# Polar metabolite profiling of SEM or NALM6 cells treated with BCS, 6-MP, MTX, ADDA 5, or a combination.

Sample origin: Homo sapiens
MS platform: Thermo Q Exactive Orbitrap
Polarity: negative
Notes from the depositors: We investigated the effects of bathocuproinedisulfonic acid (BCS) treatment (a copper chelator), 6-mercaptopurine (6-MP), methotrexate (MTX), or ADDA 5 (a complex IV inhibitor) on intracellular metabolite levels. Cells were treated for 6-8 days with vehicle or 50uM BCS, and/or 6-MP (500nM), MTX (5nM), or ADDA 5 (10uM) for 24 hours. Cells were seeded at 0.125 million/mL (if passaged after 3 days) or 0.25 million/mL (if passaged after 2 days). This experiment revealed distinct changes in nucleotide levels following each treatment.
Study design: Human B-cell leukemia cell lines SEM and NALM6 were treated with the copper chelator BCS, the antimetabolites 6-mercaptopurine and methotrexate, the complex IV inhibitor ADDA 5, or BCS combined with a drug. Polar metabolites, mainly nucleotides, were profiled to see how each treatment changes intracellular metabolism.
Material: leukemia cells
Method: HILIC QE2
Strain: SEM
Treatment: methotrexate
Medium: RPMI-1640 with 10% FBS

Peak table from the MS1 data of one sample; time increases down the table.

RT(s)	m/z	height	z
509	347.062	3.0e5	-
509	290.069	2.5e5	-
509	390.068	2.1e5	-
509	375.038	2.1e5	-
509	305.032	2.0e5	-
509	261.072	2.0e5	-
509	383.064	2.0e5	-
509	375.057	1.9e5	-
509	255.062	1.7e5	-
509	250.057	1.7e5	-
509	229.036	1.7e5	-
509	361.058	1.7e5	-
511	381.048	1.0e6	1
511	351.038	9.5e5	1
511	380.064	5.3e5	-
511	378.049	3.3e5	1
511	380.052	2.4e5	-
511	322.047	1.9e5	-
511	316.068	1.8e6	1
511	262.057	1.4e6	-
511	362.042	1.4e6	-
511	249.025	1.1e6	-
511	316.036	9.2e5	-
511	302.052	4.8e5	-
511	128.000	3.6e5	-
511	185.988	3.3e5	-
511	275.041	3.3e5	-
511	403.061	2.2e5	1
511	350.042	2.2e5	-
511	378.998	2.0e5	-
511	367.014	2.0e5	-
511	439.091	2.0e5	-
511	246.062	1.8e5	-
511	277.944	1.8e5	-
511	287.022	1.7e5	-
511	448.074	1.7e5	-
512	232.047	2.8e5	-
512	144.008	3.0e6	-
512	320.062	1.8e6	-
512	235.046	1.4e6	-
512	160.026	1.2e6	-
512	127.005	1.0e6	-
512	390.049	9.6e5	1
512	229.977	7.9e5	-
512	301.037	6.6e5	-
512	358.040	5.9e5	1
512	86.001	5.6e5	-
512	222.992	5.6e5	-
512	405.068	5.5e5	-
512	154.016	5.2e5	-
512	217.036	4.6e5	-
512	333.027	4.4e5	-
512	389.053	4.2e5	-
512	297.006	4.1e5	-
512	435.059	3.9e5	-
512	466.084	3.6e5	1
512	445.043	3.1e5	-
512	407.064	2.9e5	-
512	461.039	2.8e5	-
512	335.063	2.8e5	-
512	264.072	2.5e5	-
512	289.029	2.5e5	-
512	318.051	2.2e5	-
512	395.009	2.0e5	-
512	377.001	1.9e5	-
512	512.089	1.9e5	-
512	342.045	1.7e5	-
512	245.078	1.7e5	-
513	298.025	1.3e6	-
513	313.018	7.2e5	1
513	347.043	2.1e5	-
514	344.031	1.4e6	-
514	409.043	1.1e6	-
514	72.993	4.1e5	-
514	218.031	4.0e5	-
514	344.043	3.4e5	1
514	361.022	3.3e5	-
514	283.987	2.9e5	-
514	427.052	2.7e5	-
514	140.984	2.7e5	-
514	405.047	2.2e5	-
514	403.033	2.1e5	-
514	332.031	1.8e5	-
514	377.017	1.7e5	-
515	379.033	1.9e6	1
515	378.037	4.0e5	-
515	130.024	1.5e6	-
515	214.997	9.9e5	-
515	112.989	6.2e5	-
515	202.974	5.2e5	-
515	196.987	2.9e5	-
515	131.025	2.9e5	-
515	401.056	2.6e5	-
515	423.004	2.6e5	-
515	304.068	2.3e5	-
515	425.003	2.3e5	-
515	366.970	1.9e5	-
515	453.069	1.9e5	-
515	417.068	1.8e5	-
515	242.177	1.7e5	-
516	406.044	3.6e5	1
517	145.025	2.1e6	-
517	182.989	1.8e6	-
517	247.046	1.3e6	-
517	208.986	6.7e5	-
517	226.013	5.6e5	-
517	408.059	3.2e5	-
517	371.047	3.0e5	-
517	245.039	2.5e5	-
517	546.958	1.9e5	-
517	439.074	1.7e5	-
518	144.970	2.7e6	-
518	96.970	1.1e6	-
518	134.047	5.9e5	-
518	405.029	4.0e5	1
518	183.007	3.4e5	-
518	321.066	2.7e5	-
518	339.046	2.5e5	-
518	586.993	2.2e5	-
518	398.058	2.0e5	-
518	233.155	1.8e5	-
520	215.033	6.0e5	-
520	216.994	4.6e5	-
520	281.028	3.7e5	-
520	244.023	2.7e5	-
520	506.981	2.7e5	-
520	297.023	2.6e5	-
520	324.066	2.5e5	-
520	228.000	2.2e5	-
520	244.046	2.0e5	-
521	400.069	2.2e5	-
521	228.994	9.5e5	-
521	393.079	4.7e5	-
521	98.967	4.5e5	-
521	423.059	4.3e5	1
521	213.982	3.5e5	-
521	395.083	3.3e5	-
521	515.089	3.1e5	-
521	343.029	2.4e5	-
521	345.075	1.8e5	-
521	424.093	1.7e5	-
522	401.066	6.3e5	-
523	231.051	1.3e6	1
523	118.052	8.7e5	-
523	308.099	4.0e5	-
523	100.040	2.3e5	-
523	197.809	2.2e5	-
523	74.025	1.9e5	-
523	410.102	1.7e5	-
524	307.031	3.2e5	-
524	226.997	2.4e6	-
524	141.032	2.3e6	-
524	242.080	1.2e6	-
524	423.090	8.9e5	-
524	145.063	6.4e5	-
524	139.053	4.9e5	-
524	319.048	4.9e5	-
524	123.021	4.8e5	-
524	123.063	4.3e5	-
524	292.073	4.2e5	1
524	379.088	2.5e5	-
524	210.983	2.4e5	-
524	349.998	2.2e5	-
524	395.064	2.0e5	-
524	432.061	1.9e5	1
525	364.057	1.9e6	-
525	397.080	2.1e5	-
526	305.052	1.3e6	-
526	234.062	7.4e5	-
526	355.052	2.6e5	-
526	220.047	2.2e5	-
526	228.010	2.0e5	-
526	223.046	1.9e5	-
527	439.149	7.5e5	1
527	375.085	6.9e5	1
527	391.089	5.7e5	1
527	237.062	3.7e5	-
527	333.046	2.6e5	-
527	484.019	2.6e5	-
527	118.016	2.5e5	-
527	165.021	2.4e5	-
527	211.002	2.3e5	-
527	137.026	2.3e5	-
527	578.949	2.1e5	1
527	114.021	1.9e5	-
528	130.052	2.4e6	1
528	94.981	2.0e6	-
528	311.062	1.8e6	1
528	179.021	7.3e5	-
528	215.057	6.9e5	-
528	318.096	4.8e5	1
528	284.041	4.4e5	-
528	295.067	2.9e5	-
528	155.001	2.5e5	-
528	331.088	2.4e5	-
528	562.954	2.4e5	-
528	223.000	2.3e5	-
528	317.050	2.1e5	-
528	448.123	2.0e5	1
528	139.986	1.9e5	-
